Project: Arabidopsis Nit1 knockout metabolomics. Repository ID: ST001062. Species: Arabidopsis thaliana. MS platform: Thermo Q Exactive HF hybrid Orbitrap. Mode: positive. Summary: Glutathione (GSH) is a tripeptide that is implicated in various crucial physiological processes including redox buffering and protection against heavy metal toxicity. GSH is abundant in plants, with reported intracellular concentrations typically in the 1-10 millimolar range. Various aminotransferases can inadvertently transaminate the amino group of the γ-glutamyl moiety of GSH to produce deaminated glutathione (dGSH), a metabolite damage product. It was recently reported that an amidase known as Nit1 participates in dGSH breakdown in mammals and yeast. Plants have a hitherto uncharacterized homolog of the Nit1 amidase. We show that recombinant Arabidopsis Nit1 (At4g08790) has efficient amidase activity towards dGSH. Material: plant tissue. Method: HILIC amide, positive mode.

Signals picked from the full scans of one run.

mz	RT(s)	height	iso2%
270.1187	254	1.0e6	-
306.1187	254	3.3e6	-
398.1486	254	9.0e5	-
127.0391	255	5.4e6	-
146.0636	255	4.2e6	-
188.1283	255	2.7e6	-
380.1920	255	2.2e6	-
538.2290	255	1.1e6	-
103.0544	258	1.9e6	-
112.0394	258	9.6e5	-
243.1230	259	1.3e6	-
225.1123	259	1.1e6	-
379.0963	260	2.6e6	-
782.5695	260	1.8e6	25
503.3221	260	1.4e6	-
131.0493	262	7.4e6	-
780.5540	262	2.2e6	-
180.0868	262	2.7e6	-
161.0599	263	6.9e6	-
127.0391	263	5.4e6	-
211.0968	263	4.8e6	-
291.1740	263	2.7e6	5
133.0649	263	2.5e6	-
404.2284	263	2.5e6	-
118.0653	263	2.2e6	-
130.1592	263	2.2e6	-
566.1875	263	2.1e6	7
758.5697	263	2.0e6	17
89.0598	263	1.5e6	-
778.5390	263	1.1e6	-
144.9823	263	5.8e6	-
146.9805	263	2.7e6	-
756.5545	263	1.5e6	-
318.1551	264	1.6e6	-
127.0391	265	5.0e6	-
767.2741	265	9.3e5	-
311.0741	265	2.2e6	-
289.0689	265	2.1e6	-
508.2044	265	1.2e6	-
273.0948	265	1.1e6	-
130.0500	266	2.1e6	-
540.2447	267	7.3e6	5
219.1018	267	2.5e6	-
92.0370	267	1.2e6	-
118.0653	268	1.9e6	-
561.1741	268	1.0e6	-
146.0636	269	4.2e6	-
291.2361	269	3.0e6	-
111.0554	269	1.6e6	-
286.1289	269	2.5e6	-
137.0590	269	1.6e6	-
257.1135	269	9.5e5	-
126.0551	269	1.1e6	-
74.0966	271	2.2e6	-
144.0657	272	4.9e6	-
126.0551	272	2.0e6	-
538.2291	272	3.8e6	-
559.1586	272	1.1e6	-
118.0653	273	1.8e6	-
317.0638	275	3.8e6	8
130.1592	275	3.5e6	-
166.0726	275	2.2e6	-
301.0900	275	1.1e6	-
96.0445	276	1.1e6	-
279.1079	277	1.2e6	-
296.1345	278	5.0e6	2
305.1001	278	2.4e6	-
289.1262	278	2.2e6	-
150.0776	278	1.2e6	-
319.0794	278	1.2e6	-
117.0548	278	9.6e5	-
280.1395	278	9.6e5	-
379.0964	279	4.0e6	-
87.0806	279	1.1e6	-
294.1187	279	1.0e6	-
246.0975	279	9.7e5	-
284.1708	279	3.5e6	-
162.0551	279	3.4e6	-
233.0594	279	2.3e6	-
147.0765	279	1.0e6	-
144.9823	280	5.3e6	-
267.1442	280	4.4e6	-
210.0612	280	4.0e6	-
361.1974	280	2.6e6	-
118.0653	280	1.9e6	-
230.1392	280	1.8e6	-
180.0868	280	1.5e6	-
230.9905	280	1.2e6	-
99.0442	280	1.1e6	-
217.0685	280	9.6e5	-
320.1343	280	9.3e5	-
197.0810	281	1.1e6	-
298.1500	282	6.7e6	-
404.1919	282	3.7e6	-
287.0959	282	3.1e6	-
237.0972	282	3.0e6	-
125.0428	282	2.4e6	-
145.0497	282	2.2e6	-
130.0500	282	2.2e6	-
275.0531	282	2.1e6	11
85.0285	282	1.6e6	-
259.0792	282	1.5e6	-
163.0604	282	1.4e6	-
167.0930	282	1.1e6	-
127.0391	282	1.1e6	-
99.0442	282	5.4e6	-
278.1238	282	3.0e6	-
386.1087	282	2.1e6	-
503.3218	282	1.8e6	-
219.1018	282	1.7e6	-
186.1491	282	1.7e6	-
436.1230	282	1.4e6	-
261.0972	282	1.2e6	-
118.1226	282	1.2e6	-
92.0370	282	1.1e6	-
540.2447	283	4.1e6	7
348.2022	283	3.9e6	-
88.0758	283	3.7e6	-
232.1198	283	1.1e6	-
138.1279	284	5.7e6	-
218.1034	284	4.4e6	-
116.0791	284	1.2e6	-
118.0821	284	5.4e6	-
99.0442	284	4.3e6	-
478.1240	284	3.5e6	12
377.1752	284	1.6e6	-
464.2800	284	1.1e6	-
487.2120	284	1.0e6	-
465.2641	284	9.7e5	-
102.1279	285	6.5e6	-
170.1000	286	1.2e6	-
308.1320	286	9.5e5	-
293.0992	286	5.5e6	-
341.1391	286	1.3e6	-
344.1919	287	9.1e5	-
224.0920	287	1.4e6	-
306.1010	288	3.3e6	-
142.0864	288	3.2e6	-
267.0980	288	3.0e6	-
366.2129	288	3.6e6	-
538.2291	288	3.0e6	-
343.2961	288	2.5e6	-
503.1919	288	2.4e6	-
352.1607	288	1.9e6	-
137.0460	288	1.8e6	-
321.0951	288	1.8e6	-
286.1288	288	1.5e6	-
121.0860	288	1.4e6	-
200.0921	288	1.1e6	-
275.0532	289	1.6e6	-
259.0793	289	1.2e6	-
387.1422	289	1.1e6	-
305.1211	290	1.9e6	-
379.0964	290	1.5e6	-
171.0654	291	1.1e6	-
60.0811	291	2.0e6	-
102.8201	291	9.6e5	-
100.0758	292	6.6e6	-
103.8153	292	3.6e6	-
104.3995	292	3.3e6	-
350.1450	292	1.5e6	-
204.1419	292	1.0e6	-
270.2026	292	9.0e5	-
425.1212	293	7.7e6	-
570.2187	293	4.0e6	-
416.4331	293	3.6e6	-
102.8216	293	2.9e6	-
409.1475	293	2.4e6	-
207.2071	293	1.7e6	-
289.1261	293	1.4e6	-
575.1740	293	9.1e5	-
373.1286	293	6.1e6	-
105.4164	293	2.7e6	-
355.1181	293	2.5e6	-
591.1481	293	1.7e6	-
354.1763	293	1.6e6	-
343.1180	293	1.2e6	-
219.0655	293	9.7e5	-
108.1321	294	4.1e6	-
104.4004	294	2.6e6	-
305.1001	294	1.6e6	-
284.1708	294	2.5e6	-
104.1123	295	5.0e6	-
88.0758	295	3.3e6	-
433.1134	296	6.0e6	-
392.0747	296	2.8e6	-
326.1239	296	2.4e6	-
114.0663	296	2.2e6	-
720.5544	296	2.1e6	-
267.1443	296	1.7e6	-
600.2291	296	1.4e6	-
376.1008	296	1.3e6	-
287.0553	296	1.2e6	-
147.0766	296	1.2e6	-
102.1280	297	7.9e6	-
102.8223	297	1.3e6	-
371.1454	297	7.2e6	-
192.0658	297	4.9e6	-
207.1053	297	2.1e6	-
146.0602	297	1.9e6	-
